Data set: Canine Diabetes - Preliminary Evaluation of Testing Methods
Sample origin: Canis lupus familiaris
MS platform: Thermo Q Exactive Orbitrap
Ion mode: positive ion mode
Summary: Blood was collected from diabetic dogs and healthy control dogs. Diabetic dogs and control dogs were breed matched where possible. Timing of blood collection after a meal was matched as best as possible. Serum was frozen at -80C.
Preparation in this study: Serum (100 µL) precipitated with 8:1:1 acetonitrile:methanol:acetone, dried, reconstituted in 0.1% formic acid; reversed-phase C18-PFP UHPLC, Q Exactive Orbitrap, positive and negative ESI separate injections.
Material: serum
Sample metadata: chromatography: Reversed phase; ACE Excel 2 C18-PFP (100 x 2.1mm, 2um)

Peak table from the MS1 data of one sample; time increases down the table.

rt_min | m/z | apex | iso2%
6.91 | 129.0546 | 3.2e5 | -
6.91 | 212.2059 | 4.7e5 | -
6.93 | 143.1064 | 4.1e5 | -
6.94 | 183.0988 | 6.5e5 | -
6.94 | 165.0542 | 3.3e5 | -
6.95 | 141.8066 | 2.6e5 | -
6.95 | 99.0138 | 3.0e5 | -
6.96 | 231.1334 | 5.4e5 | -
6.96 | 311.1229 | 1.8e5 | -
6.98 | 77.9985 | 1.7e5 | -
6.98 | 181.0716 | 3.4e5 | -
6.99 | 145.0350 | 1.2e6 | -
6.99 | 160.0965 | 5.2e5 | -
6.99 | 151.0391 | 2.5e5 | -
6.99 | 147.0761 | 2.2e5 | -
6.99 | 178.1222 | 4.8e5 | -
6.99 | 178.5730 | 1.9e5 | -
6.99 | 195.1124 | 1.3e6 | -
6.99 | 97.5144 | 3.6e5 | -
6.99 | 83.5169 | 1.6e5 | -
7.00 | 233.1279 | 2.1e5 | -
7.00 | 263.0843 | 2.2e5 | -
7.01 | 134.0444 | 2.1e5 | -
7.02 | 183.0624 | 1.7e5 | -
7.02 | 171.1124 | 2.7e5 | -
7.03 | 89.5067 | 9.0e5 | -
7.03 | 312.1294 | 6.0e5 | -
7.03 | 334.1112 | 1.6e5 | -
7.04 | 129.0546 | 3.3e5 | -
7.04 | 111.0436 | 2.6e5 | -
7.04 | 134.0361 | 6.4e5 | -
7.05 | 208.1327 | 1.8e5 | -
7.05 | 79.0178 | 6.9e5 | -
7.06 | 261.1302 | 8.6e5 | -
7.06 | 239.1483 | 1.0e6 | -
7.06 | 256.1747 | 6.8e5 | -
7.06 | 284.2061 | 3.0e5 | -
7.06 | 182.0808 | 4.2e5 | -
7.06 | 136.0728 | 3.2e5 | -
7.07 | 165.5414 | 3.7e5 | -
7.07 | 145.0283 | 2.3e5 | -
7.08 | 154.0334 | 2.0e5 | -
7.08 | 126.0386 | 3.0e5 | -
7.09 | 113.0596 | 6.6e5 | -
7.10 | 160.0965 | 9.8e5 | -
7.10 | 140.5518 | 1.9e5 | -
7.10 | 142.0861 | 1.7e5 | -
7.11 | 82.0222 | 3.9e5 | -
7.11 | 100.0288 | 3.8e5 | -
7.11 | 244.1538 | 2.3e5 | -
7.11 | 77.9985 | 1.6e5 | -
7.12 | 194.0784 | 3.0e5 | -
7.12 | 88.0232 | 2.5e5 | -
7.12 | 172.0964 | 3.1e5 | -
7.12 | 89.5067 | 1.0e6 | -
7.13 | 77.9986 | 1.6e5 | -
7.13 | 247.1282 | 4.2e5 | 6
7.13 | 230.1383 | 2.0e5 | -
7.16 | 261.1437 | 3.7e5 | -
7.16 | 302.1954 | 2.3e5 | -
7.17 | 88.0232 | 2.4e5 | -
7.17 | 237.1227 | 7.1e5 | -
7.18 | 258.0764 | 2.2e5 | -
7.18 | 167.0430 | 1.9e5 | -
7.18 | 83.5169 | 1.6e5 | -
7.18 | 130.0497 | 3.3e5 | -
7.18 | 158.0376 | 2.9e5 | -
7.18 | 178.5509 | 2.9e5 | -
7.19 | 231.1698 | 6.9e5 | -
7.19 | 102.0070 | 1.6e5 | -
7.20 | 134.0962 | 1.1e6 | -
7.21 | 247.1282 | 2.5e5 | -
7.21 | 83.5169 | 1.6e5 | -
7.22 | 203.0909 | 2.1e5 | -
7.23 | 181.0831 | 2.5e5 | -
7.23 | 141.0907 | 2.3e5 | -
7.23 | 91.5237 | 1.9e5 | -
7.23 | 83.5169 | 1.5e5 | -
7.24 | 218.0387 | 1.5e5 | -
7.26 | 192.0685 | 2.5e5 | -
7.27 | 88.0232 | 2.3e5 | -
7.28 | 112.1118 | 1.7e5 | -
7.29 | 244.1537 | 4.5e5 | -
7.30 | 82.0222 | 4.7e5 | -
7.30 | 146.9801 | 2.1e5 | -
7.30 | 83.5169 | 1.7e5 | -
7.31 | 92.5222 | 5.8e5 | -
7.31 | 127.0388 | 3.6e5 | -
7.32 | 173.0298 | 4.6e5 | -
7.32 | 300.2009 | 1.0e6 | -
7.32 | 305.1563 | 4.6e5 | -
7.32 | 283.1744 | 4.0e5 | -
7.32 | 89.5067 | 1.0e6 | -
7.32 | 77.9985 | 1.8e5 | -
7.33 | 168.0651 | 1.9e5 | -
7.34 | 192.1378 | 6.1e5 | -
7.36 | 89.5067 | 9.1e5 | -
7.36 | 232.1538 | 6.2e5 | -
7.36 | 83.5169 | 1.6e5 | -
7.37 | 102.0061 | 1.9e5 | -
7.37 | 225.1093 | 2.0e5 | -
7.38 | 89.5067 | 9.6e5 | -
7.38 | 255.1332 | 2.4e5 | -
7.38 | 236.1275 | 2.3e5 | -
7.38 | 83.5169 | 1.7e5 | -
7.39 | 82.0221 | 4.7e5 | -
7.39 | 83.5169 | 1.7e5 | -
7.40 | 195.0648 | 2.5e5 | -
7.40 | 258.1693 | 5.4e5 | -
7.41 | 367.1490 | 1.7e5 | -
7.42 | 188.1277 | 2.0e5 | -
7.42 | 295.0053 | 3.5e5 | -
7.42 | 143.0729 | 4.7e5 | -
7.42 | 160.0753 | 2.1e5 | -
7.42 | 180.5194 | 2.0e5 | -
7.42 | 189.5248 | 1.8e5 | -
7.42 | 262.0139 | 1.7e5 | -
7.43 | 144.0806 | 4.3e5 | -
7.43 | 232.1537 | 8.3e5 | -
7.43 | 224.0676 | 7.3e5 | -
7.45 | 79.0178 | 5.6e5 | -
7.46 | 223.1070 | 2.7e5 | -
7.46 | 231.1697 | 2.2e5 | -
7.46 | 307.9769 | 1.7e5 | -
7.46 | 136.1119 | 3.5e5 | -
7.47 | 152.0359 | 1.0e6 | -
7.47 | 82.0221 | 4.7e5 | -
7.47 | 70.0125 | 1.2e6 | -
7.47 | 89.5067 | 1.0e6 | -
7.47 | 140.5280 | 3.2e5 | -
7.47 | 206.0443 | 1.7e5 | -
7.47 | 232.1173 | 1.7e5 | -
7.48 | 102.0071 | 1.9e5 | -
7.50 | 146.0597 | 2.7e5 | -
7.50 | 89.5067 | 1.1e6 | -
7.50 | 83.5169 | 2.1e5 | -
7.50 | 109.5214 | 1.9e5 | -
7.50 | 170.0807 | 2.0e5 | -
7.51 | 243.1822 | 3.6e5 | -
7.51 | 194.1747 | 2.2e5 | -
7.51 | 123.0487 | 2.2e5 | -
7.52 | 183.1125 | 3.1e5 | -
7.52 | 218.0807 | 9.3e5 | -
7.52 | 117.0908 | 2.2e5 | -
7.52 | 186.0183 | 1.6e5 | -
7.52 | 344.2270 | 1.0e6 | 3
7.52 | 327.2000 | 1.9e5 | -
7.52 | 413.1406 | 1.8e5 | -
7.53 | 180.0991 | 2.8e5 | -
7.53 | 349.1824 | 2.8e5 | -
7.54 | 99.0138 | 2.9e5 | -
7.54 | 102.0071 | 2.0e5 | -
7.54 | 82.0221 | 4.5e5 | -
7.55 | 77.9985 | 1.6e5 | -
7.55 | 102.0608 | 2.1e5 | -
7.55 | 83.5169 | 2.0e5 | -
7.56 | 99.0553 | 2.1e5 | -
7.56 | 172.1021 | 1.9e5 | -
7.56 | 150.1204 | 1.6e5 | -
7.57 | 82.0221 | 4.4e5 | -
7.57 | 74.0601 | 3.5e5 | -
7.57 | 166.1435 | 2.0e5 | -
7.57 | 247.1435 | 1.8e5 | -
7.57 | 146.0598 | 1.1e6 | -
7.58 | 224.0911 | 3.1e5 | -
7.58 | 99.0138 | 2.9e5 | -
7.58 | 82.0221 | 4.8e5 | -
7.58 | 131.1065 | 2.6e5 | -
7.59 | 73.0648 | 2.4e5 | -
7.60 | 183.1125 | 5.3e5 | -
7.61 | 79.0178 | 6.8e5 | -
7.61 | 83.5169 | 1.7e5 | -
7.61 | 89.5066 | 1.0e6 | -
7.61 | 232.1171 | 1.8e5 | -
7.62 | 261.1221 | 7.7e5 | -
7.62 | 79.0178 | 7.5e5 | -
7.62 | 164.5611 | 1.9e5 | -
7.62 | 190.0833 | 4.9e5 | -
7.62 | 77.0380 | 2.1e5 | -
7.62 | 147.0991 | 1.9e5 | -
7.63 | 207.1098 | 1.3e6 | -
7.63 | 144.0806 | 1.3e6 | -
7.63 | 162.1098 | 6.5e5 | -
7.63 | 447.1319 | 3.7e5 | -
7.63 | 134.0930 | 3.0e5 | -
7.63 | 360.2006 | 2.4e5 | -
7.63 | 289.0491 | 1.2e6 | -
7.63 | 143.0721 | 9.0e5 | -
7.63 | 74.0235 | 9.0e5 | -
7.63 | 115.0532 | 5.1e5 | -
7.63 | 204.7898 | 5.1e5 | -
7.63 | 142.5390 | 4.5e5 | -
7.63 | 249.0598 | 3.3e5 | -
7.63 | 147.0662 | 3.2e5 | -
7.63 | 237.0861 | 3.2e5 | -
7.63 | 151.0346 | 2.9e5 | -
7.63 | 651.2221 | 2.6e5 | -
7.63 | 142.0649 | 2.3e5 | -
7.63 | 225.1515 | 2.3e5 | -
7.63 | 415.2236 | 1.7e5 | -
7.63 | 219.0751 | 1.7e5 | -
7.63 | 163.0520 | 1.2e6 | -
7.63 | 170.0602 | 5.2e5 | -
7.63 | 204.0898 | 3.6e5 | -
7.63 | 203.0820 | 2.8e5 | -
7.63 | 305.0207 | 2.3e5 | -
7.63 | 163.0946 | 2.3e5 | -
7.63 | 119.0713 | 2.0e5 | -
7.63 | 292.0672 | 1.9e5 | -
7.63 | 243.0528 | 7.5e5 | -
7.63 | 221.0923 | 6.2e5 | -
7.63 | 224.0699 | 4.4e5 | -
7.63 | 157.0758 | 2.7e5 | -
7.63 | 77.0381 | 2.4e5 | -
7.63 | 173.0705 | 2.2e5 | -
7.63 | 431.1685 | 1.9e5 | -
7.63 | 346.1545 | 1.7e5 | -
7.63 | 84.0574 | 1.6e5 | -
7.64 | 151.5441 | 6.1e5 | -
7.64 | 79.0178 | 9.6e5 | -
7.64 | 111.5407 | 9.1e5 | -
7.64 | 158.0595 | 2.3e5 | -
7.64 | 108.5363 | 1.8e5 | -
7.64 | 217.0962 | 6.4e5 | -
7.65 | 89.5066 | 1.2e6 | -
7.65 | 138.0547 | 6.7e5 | -
7.65 | 101.5276 | 2.3e5 | -
7.65 | 120.0443 | 4.9e5 | -
7.65 | 82.5371 | 4.3e5 | -
7.65 | 113.0354 | 2.7e5 | -
7.65 | 88.0232 | 2.5e5 | -
7.65 | 215.1247 | 3.2e5 | -
7.66 | 198.0759 | 2.1e5 | -
7.67 | 156.0418 | 1.6e5 | -
7.68 | 98.9842 | 2.3e5 | -
7.68 | 124.0756 | 2.6e5 | -
7.69 | 100.0289 | 3.7e5 | -
7.69 | 226.1044 | 3.3e5 | -
7.69 | 82.0221 | 4.9e5 | -
7.69 | 83.5168 | 1.8e5 | -
7.69 | 264.1417 | 2.6e5 | -
7.70 | 261.1227 | 1.2e6 | -
7.70 | 388.2532 | 7.5e5 | 4
7.70 | 79.0178 | 4.7e5 | -
7.70 | 185.1281 | 2.9e5 | -
7.70 | 393.2084 | 1.7e5 | -
7.71 | 152.5336 | 2.0e5 | -
7.71 | 243.1823 | 5.3e5 | -
7.72 | 77.9985 | 1.6e5 | -
7.73 | 102.0605 | 2.1e5 | -
7.73 | 89.5067 | 1.1e6 | -
7.73 | 83.5169 | 1.9e5 | -
7.73 | 111.1166 | 2.0e5 | -
7.74 | 174.1121 | 5.7e5 | -
7.74 | 251.1020 | 1.8e5 | -
7.74 | 82.0221 | 5.4e5 | -
7.75 | 295.1282 | 9.8e5 | 3
7.75 | 79.0178 | 4.4e5 | -
7.76 | 91.0242 | 2.9e5 | -
7.76 | 83.5168 | 1.7e5 | -
7.76 | 82.5371 | 5.4e5 | -
7.76 | 226.1044 | 2.2e5 | -
7.78 | 83.5169 | 2.0e5 | -
7.78 | 82.0221 | 5.2e5 | -
7.80 | 221.1693 | 2.7e5 | -
7.81 | 79.0178 | 4.6e5 | -
7.81 | 228.0625 | 1.6e5 | -
7.81 | 158.0961 | 6.1e5 | -
7.81 | 132.1017 | 1.7e5 | -
7.81 | 77.9985 | 1.6e5 | -
7.81 | 175.1074 | 1.7e5 | -
7.82 | 89.5067 | 1.2e6 | -
7.83 | 70.0125 | 1.2e6 | -
7.83 | 102.0058 | 2.6e5 | -
7.83 | 97.9913 | 5.5e5 | -
7.84 | 244.1538 | 4.8e5 | -
7.84 | 127.0753 | 1.6e5 | -
7.84 | 432.2796 | 5.0e5 | -
7.84 | 216.1014 | 4.4e5 | -
7.84 | 102.0609 | 2.5e5 | -
7.84 | 83.5169 | 2.1e5 | -
7.85 | 82.0221 | 5.8e5 | -
7.85 | 141.0438 | 2.4e5 | -
7.85 | 95.0438 | 2.0e5 | -
7.86 | 130.5088 | 1.7e5 | -
7.86 | 267.1196 | 2.3e5 | -
7.87 | 79.0178 | 4.7e5 | -
7.87 | 185.1280 | 3.3e5 | -
7.87 | 209.0780 | 2.7e5 | -
7.87 | 169.0856 | 2.3e5 | -
7.87 | 204.0652 | 1.9e5 | -
7.87 | 160.0965 | 2.3e5 | -
7.88 | 114.0913 | 2.4e5 | -
7.88 | 190.1435 | 2.3e5 | -
7.88 | 180.0698 | 1.2e6 | -
7.88 | 168.5619 | 2.3e5 | -
7.88 | 83.5168 | 2.0e5 | -
7.88 | 90.5067 | 1.9e5 | -
7.89 | 99.0138 | 3.1e5 | -
7.89 | 88.0233 | 1.7e5 | -
7.90 | 77.9985 | 1.6e5 | -
7.90 | 182.0809 | 1.8e5 | -
7.90 | 83.5169 | 2.0e5 | -
7.91 | 89.5067 | 1.1e6 | -
7.91 | 82.0221 | 5.2e5 | -
7.91 | 97.5144 | 3.3e5 | -
7.91 | 129.0545 | 8.9e5 | -
7.91 | 185.0468 | 4.8e5 | -
7.91 | 230.0418 | 3.6e5 | -
7.91 | 175.0597 | 2.9e5 | -
7.91 | 190.0495 | 2.8e5 | -
7.92 | 148.0335 | 5.4e5 | -
7.92 | 162.0547 | 3.4e5 | -
7.92 | 172.5197 | 2.6e5 | -
7.92 | 245.1854 | 4.3e5 | -
7.92 | 167.0699 | 1.6e5 | -
7.93 | 216.1379 | 8.6e5 | -
7.95 | 82.0221 | 5.3e5 | -
7.95 | 79.0178 | 4.4e5 | -
7.95 | 265.1177 | 1.9e5 | -
7.96 | 99.0138 | 3.2e5 | -
7.96 | 192.1048 | 6.0e5 | 4
7.96 | 175.0785 | 1.9e5 | -
7.96 | 160.1328 | 2.3e5 | -
7.97 | 89.5067 | 1.2e6 | -
7.97 | 305.0947 | 5.6e5 | 5
7.97 | 247.1435 | 4.9e5 | -
7.97 | 337.0885 | 2.7e5 | -
7.97 | 102.0076 | 2.2e5 | -
7.97 | 269.1251 | 2.2e5 | -
7.97 | 176.0373 | 2.0e5 | -
7.98 | 476.3059 | 3.8e5 | -
7.98 | 83.5169 | 2.0e5 | -
7.98 | 90.5067 | 1.7e5 | -
7.98 | 82.0221 | 5.5e5 | -
7.98 | 79.0178 | 4.2e5 | -
7.99 | 377.1446 | 3.3e5 | -
7.99 | 143.0699 | 2.5e5 | -
7.99 | 246.1694 | 1.2e6 | -
7.99 | 102.0612 | 2.4e5 | -
8.00 | 193.1220 | 2.1e5 | -
8.00 | 136.1119 | 2.5e5 | -
8.02 | 155.1175 | 3.6e5 | -
8.02 | 267.1198 | 2.3e5 | -
8.02 | 275.1053 | 2.1e5 | -
8.03 | 171.9925 | 5.6e5 | -
8.03 | 278.1379 | 3.3e5 | -
8.03 | 83.5169 | 2.0e5 | -
8.04 | 82.0220 | 5.3e5 | -
8.04 | 147.5596 | 3.5e5 | -
8.05 | 128.1068 | 6.1e5 | -
8.05 | 156.1016 | 3.1e5 | -
8.05 | 132.1017 | 2.0e5 | -
8.05 | 293.1901 | 2.0e5 | -
8.05 | 95.0438 | 2.0e5 | -
8.05 | 167.0329 | 1.5e5 | -
8.06 | 149.0231 | 3.6e5 | -
8.06 | 89.5067 | 1.3e6 | -
8.06 | 82.0221 | 5.5e5 | -
8.06 | 102.0063 | 2.4e5 | -
8.06 | 83.5169 | 2.0e5 | -
8.06 | 90.5066 | 1.8e5 | -
8.07 | 227.0785 | 2.2e5 | -
8.07 | 102.0621 | 2.2e5 | -
8.09 | 140.5518 | 3.1e5 | -
8.09 | 275.1380 | 1.8e5 | -
8.09 | 160.0965 | 6.2e5 | -
8.09 | 161.0651 | 1.6e5 | -
8.09 | 114.0913 | 2.3e5 | -
8.10 | 520.3321 | 2.7e5 | -
8.10 | 269.1354 | 1.6e5 | -
8.10 | 79.0178 | 4.8e5 | -
8.10 | 146.0929 | 4.8e5 | -
8.10 | 173.1070 | 2.7e5 | -
8.10 | 169.0518 | 2.1e5 | -
8.10 | 74.0235 | 1.8e5 | -
8.10 | 316.2110 | 1.6e5 | -
8.11 | 171.0914 | 5.3e5 | -
8.11 | 169.0757 | 3.7e5 | -
8.11 | 124.0756 | 2.0e5 | -
8.11 | 79.0178 | 4.4e5 | -
8.11 | 329.1562 | 3.1e5 | -
8.11 | 249.2427 | 2.2e5 | -
8.11 | 143.0697 | 1.9e5 | -
8.12 | 102.0065 | 2.7e5 | -
8.13 | 442.2653 | 2.0e5 | -
8.13 | 90.5067 | 1.6e5 | -
8.13 | 82.0221 | 5.8e5 | -
8.14 | 83.5169 | 2.2e5 | -
8.15 | 166.0860 | 3.1e5 | -
8.15 | 109.0416 | 2.0e5 | -
8.15 | 249.4936 | 1.6e5 | -
8.15 | 89.5067 | 1.3e6 | -
8.15 | 82.0221 | 5.9e5 | -
8.16 | 185.0804 | 5.9e5 | -
8.16 | 102.0607 | 2.7e5 | -
8.16 | 83.5169 | 1.9e5 | -
8.16 | 90.5065 | 1.8e5 | -
8.18 | 79.0178 | 4.0e5 | -
8.18 | 239.1383 | 3.6e5 | -
